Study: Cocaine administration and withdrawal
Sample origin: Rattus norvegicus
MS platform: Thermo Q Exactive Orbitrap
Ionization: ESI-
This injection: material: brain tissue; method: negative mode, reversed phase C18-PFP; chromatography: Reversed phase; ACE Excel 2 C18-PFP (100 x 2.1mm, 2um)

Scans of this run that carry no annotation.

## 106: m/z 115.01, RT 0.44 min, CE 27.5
|mz|Int.|
|---|---|
|70.89|2|
|96.89|2|
|114.95|100|

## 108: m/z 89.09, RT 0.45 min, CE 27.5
|mz|Int.|
|---|---|
|70.90|1|
|88.89|100|

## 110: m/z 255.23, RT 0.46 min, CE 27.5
|mz|Int.|
|---|---|
|211.04|15|
|236.02|17|
|237.03|100|
|237.98|13|
|246.86|4|
|255.01|32|

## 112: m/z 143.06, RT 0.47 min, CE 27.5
|mz|Int.|
|---|---|
|98.93|6|
|99.94|1|
|112.07|1|
|115.03|1|
|125.02|2|
|143.11|100|

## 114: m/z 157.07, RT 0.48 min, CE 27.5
|mz|Int.|
|---|---|
|98.91|2|
|112.96|10|
|129.99|1|
|136.89|1|
|139.03|8|
|157.08|100|

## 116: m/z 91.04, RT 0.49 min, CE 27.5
|mz|Int.|
|---|---|
|58.92|4|
|71.04|4|
|74.93|1|
|90.95|100|

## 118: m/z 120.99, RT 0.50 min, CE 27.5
|mz|Int.|
|---|---|
|76.87|5|
|92.89|1|
|120.92|100|

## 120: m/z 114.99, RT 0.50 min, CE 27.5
|mz|Int.|
|---|---|
|71.00|2|
|96.98|3|
|114.97|100|

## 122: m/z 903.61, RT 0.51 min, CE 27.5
|mz|Int.|
|---|---|
|714.58|26|
|807.98|16|
|834.80|13|
|839.91|18|
|844.01|100|
|848.78|34|
|866.97|24|
|876.13|29|
|893.57|49|

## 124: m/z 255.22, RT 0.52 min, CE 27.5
|mz|Int.|
|---|---|
|74.34|10|
|154.69|6|
|208.95|6|
|209.94|8|
|210.93|13|
|211.98|12|
|232.84|21|
|236.13|25|
|237.09|100|
|238.00|7|
|255.23|31|

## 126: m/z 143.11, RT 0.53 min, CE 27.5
|mz|Int.|
|---|---|
|74.88|1|
|86.05|1|
|96.94|1|
|97.92|2|
|99.06|4|
|122.99|2|
|125.05|4|
|143.03|100|

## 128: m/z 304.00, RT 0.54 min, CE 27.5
|mz|Int.|
|---|---|
|112.99|6|
|145.96|16|
|156.97|49|
|242.09|13|
|285.40|11|
|286.09|100|

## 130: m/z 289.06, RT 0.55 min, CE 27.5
|mz|Int.|
|---|---|
|271.02|100|

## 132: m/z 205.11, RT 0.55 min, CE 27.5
|mz|Int.|
|---|---|
|124.94|100|
|186.91|72|

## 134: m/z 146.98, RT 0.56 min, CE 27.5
|mz|Int.|
|---|---|
|128.90|100|
|146.94|13|

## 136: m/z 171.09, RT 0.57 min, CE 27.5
|mz|Int.|
|---|---|
|78.87|100|
|126.99|5|
|170.92|7|

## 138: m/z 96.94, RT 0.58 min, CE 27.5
|mz|Int.|
|---|---|
|79.02|1|
|97.03|100|

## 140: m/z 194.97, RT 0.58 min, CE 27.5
|mz|Int.|
|---|---|
|97.03|4|
|177.07|100|

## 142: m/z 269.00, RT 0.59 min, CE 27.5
|mz|Int.|
|---|---|
|171.06|100|

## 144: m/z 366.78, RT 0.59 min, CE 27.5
|mz|Int.|
|---|---|
|268.90|100|

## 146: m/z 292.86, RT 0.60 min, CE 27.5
|mz|Int.|
|---|---|
|194.88|100|

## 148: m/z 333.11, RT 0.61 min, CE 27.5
|mz|Int.|
|---|---|
|152.95|100|
|240.99|61|

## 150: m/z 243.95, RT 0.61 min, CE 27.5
|mz|Int.|
|---|---|
|96.89|29|
|145.97|100|
|181.29|6|
|182.03|19|
|199.51|21|

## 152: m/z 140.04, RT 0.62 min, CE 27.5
|mz|Int.|
|---|---|
|78.86|100|
|139.87|51|

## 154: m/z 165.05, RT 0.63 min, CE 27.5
|mz|Int.|
|---|---|
|75.00|8|
|128.89|36|
|146.96|100|
|165.03|11|

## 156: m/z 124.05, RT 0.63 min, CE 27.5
|mz|Int.|
|---|---|
|123.99|100|

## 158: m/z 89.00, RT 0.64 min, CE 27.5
|mz|Int.|
|---|---|
|88.23|18|
|89.08|100|

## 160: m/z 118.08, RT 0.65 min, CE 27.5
|mz|Int.|
|---|---|
|72.92|1|
|73.99|7|
|117.96|100|

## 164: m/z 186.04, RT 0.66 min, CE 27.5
|mz|Int.|
|---|---|
|72.96|7|
|88.02|10|
|89.95|8|
|91.00|23|
|91.95|24|
|92.98|12|
|104.00|7|
|110.96|7|
|115.04|5|
|115.94|20|
|116.85|5|
|118.08|25|
|121.96|12|
|122.93|10|
|123.97|37|
|124.99|7|
|134.88|8|
|135.91|11|
|140.94|10|
|146.13|24|
|146.96|45|
|148.03|47|
|149.03|8|
|153.01|4|
|153.96|10|
|155.02|12|
|165.90|48|
|167.00|100|
|168.11|32|

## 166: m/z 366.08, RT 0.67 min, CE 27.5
|mz|Int.|
|---|---|
|160.99|5|
|178.97|100|
|184.01|4|
|184.99|25|
|185.98|22|
|276.05|8|
|281.01|5|
|306.01|7|
|321.02|5|

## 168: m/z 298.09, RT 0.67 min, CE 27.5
|mz|Int.|
|---|---|
|117.92|100|
|179.07|7|

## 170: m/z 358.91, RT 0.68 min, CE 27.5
|mz|Int.|
|---|---|
|128.14|4|
|166.84|14|
|171.17|4|
|172.96|16|
|174.09|15|
|179.07|21|
|209.11|4|
|219.10|7|
|220.79|37|
|238.82|10|
|242.15|6|
|263.65|5|
|269.09|8|
|272.79|41|
|273.93|100|
|274.91|37|
|286.05|7|
|286.85|4|
|288.80|19|
|297.07|13|
|302.26|4|
|311.06|5|
|314.39|15|
|315.13|6|
|333.64|4|
|339.90|9|
|341.06|9|
|341.93|6|

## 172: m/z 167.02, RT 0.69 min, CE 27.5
|mz|Int.|
|---|---|
|123.97|44|
|166.93|100|

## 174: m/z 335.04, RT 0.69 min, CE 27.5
|mz|Int.|
|---|---|
|167.08|100|

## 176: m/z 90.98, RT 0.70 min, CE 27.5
|mz|Int.|
|---|---|
|59.07|2|
|71.07|2|
|89.06|3|
|91.17|100|

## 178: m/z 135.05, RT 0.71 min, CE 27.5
|mz|Int.|
|---|---|
|91.03|100|

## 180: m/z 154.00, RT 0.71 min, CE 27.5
|mz|Int.|
|---|---|
|93.04|1|
|107.96|1|
|109.03|1|
|110.07|1|
|136.03|12|
|137.04|11|
|153.98|100|

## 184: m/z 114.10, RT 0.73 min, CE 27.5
|mz|Int.|
|---|---|
|114.03|100|

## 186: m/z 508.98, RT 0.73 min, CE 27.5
|mz|Int.|
|---|---|
|166.95|100|

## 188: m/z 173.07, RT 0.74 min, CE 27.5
|mz|Int.|
|---|---|
|131.05|100|
|156.04|8|
